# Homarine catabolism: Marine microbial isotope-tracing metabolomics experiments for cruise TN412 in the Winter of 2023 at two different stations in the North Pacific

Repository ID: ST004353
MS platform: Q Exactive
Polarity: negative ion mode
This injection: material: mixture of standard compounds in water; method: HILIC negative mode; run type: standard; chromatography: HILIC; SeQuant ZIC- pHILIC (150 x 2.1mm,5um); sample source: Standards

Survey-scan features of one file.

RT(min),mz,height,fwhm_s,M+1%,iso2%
17.81,222.443,3.2e4,7,-,-
17.83,174.974,4.2e4,49,-,-
17.83,188.459,4.0e4,8,-,-
17.84,258.944,3.6e4,20,-,-
17.86,141.000,1.0e5,35,-,-
17.86,93.017,3.2e4,21,-,-
17.86,238.949,3.2e4,20,-,-
17.87,212.876,4.2e4,9,-,-
17.87,288.908,3.5e4,5,-,-
17.90,173.977,4.3e4,67,-,-
17.90,78.918,2.7e4,7,-,-
17.92,241.923,3.7e4,12,-,-
17.92,112.984,3.3e4,20,-,-
17.92,124.143,2.6e4,10,-,-
17.94,256.424,5.6e4,71,-,-
17.94,211.278,3.9e4,53,-,-
17.94,120.971,3.0e4,12,-,-
17.95,207.953,3.6e4,35,-,-
17.97,134.960,3.7e4,7,-,-
17.97,319.886,3.3e4,7,-,-
17.98,253.925,5.8e4,29,-,-
17.98,194.970,3.7e4,6,-,-
17.98,149.962,2.7e4,7,-,-
17.98,103.998,2.5e4,5,-,-
18.00,132.056,4.9e4,6,-,-
18.00,114.935,2.1e4,7,-,-
18.01,243.932,3.7e4,16,-,-
18.01,234.435,3.6e4,9,-,-
18.01,219.175,3.5e4,10,-,-
18.03,250.922,4.5e4,6,-,-
18.03,301.925,2.4e4,10,-,-
18.04,115.003,2.5e4,6,-,-
18.06,187.958,4.8e4,16,-,-
18.06,174.940,3.0e4,17,-,-
18.06,94.037,2.2e4,6,-,-
18.07,256.236,4.1e4,6,-,-
18.07,337.906,3.8e4,12,-,-
18.07,78.917,3.1e4,8,-,-
18.07,272.924,3.0e4,14,-,-
18.07,233.934,2.6e4,7,-,-
18.09,254.425,3.8e4,14,-,-
18.11,254.924,5.5e4,9,-,-
18.11,151.039,4.7e4,20,-,-
18.11,96.976,3.1e4,11,-,-
18.11,192.976,2.5e4,14,-,-
18.12,312.897,6.6e4,16,-,-
18.12,211.278,3.7e4,20,-,-
18.12,257.922,3.7e4,8,-,-
18.12,102.055,3.5e4,50,-,-
18.12,237.124,3.4e4,8,-,-
18.14,221.943,6.1e4,20,-,-
18.14,230.955,4.0e4,21,-,-
18.14,221.937,3.9e4,9,-,-
18.14,199.170,3.6e4,9,-,-
18.14,207.953,2.9e4,10,-,-
18.15,61.115,1.4e5,13,-,-
18.15,221.445,4.9e4,39,-,-
18.15,166.952,2.9e4,14,-,-
18.17,118.926,3.7e4,7,-,-
18.17,134.960,3.1e4,9,-,-
18.18,61.005,5.1e4,14,-,-
18.18,194.969,3.8e4,13,-,-
18.18,212.876,3.0e4,15,-,-
18.20,283.630,3.7e4,5,-,-
18.21,242.933,4.0e4,16,-,-
18.23,250.963,3.8e4,24,-,-
18.23,120.971,3.6e4,15,-,-
18.25,61.027,7.8e4,27,-,-
18.25,312.397,5.8e4,80,-,-
18.26,214.080,1.5e5,22,-,-
18.26,86.024,5.1e4,73,-,-
18.31,180.958,3.9e4,12,-,-
18.31,187.958,3.1e4,12,-,-
18.32,61.004,5.1e4,7,-,-
18.35,254.924,4.7e4,12,-,-
18.35,337.906,4.3e4,6,-,-
18.35,226.955,3.2e4,12,-,-
18.37,274.945,3.2e4,16,-,-
18.39,103.998,3.4e4,9,-,-
18.39,289.410,2.7e4,9,-,-
18.40,256.947,9.4e4,59,-,-
18.40,255.923,6.6e4,106,-,-
18.40,283.629,4.0e4,27,-,-
18.42,220.938,4.8e4,57,-,-
18.42,139.937,3.9e4,39,-,-
18.42,215.009,3.0e4,16,-,-
18.43,61.017,1.4e5,12,-,-
18.43,107.035,9.5e4,6,-,-
18.43,221.938,3.4e4,5,-,-
18.45,68.013,7.0e4,8,-,-
18.45,132.056,5.1e4,11,-,-
18.45,253.925,5.1e4,27,-,-
18.45,156.942,3.7e4,7,-,-
18.45,150.959,2.6e4,11,-,-
18.46,109.941,5.6e4,23,-,-
18.48,134.960,3.5e4,23,-,-
18.48,241.923,3.0e4,6,-,-
18.49,258.944,3.4e4,6,-,-
18.49,143.070,2.8e4,5,-,-
18.51,174.974,3.7e4,33,-,-
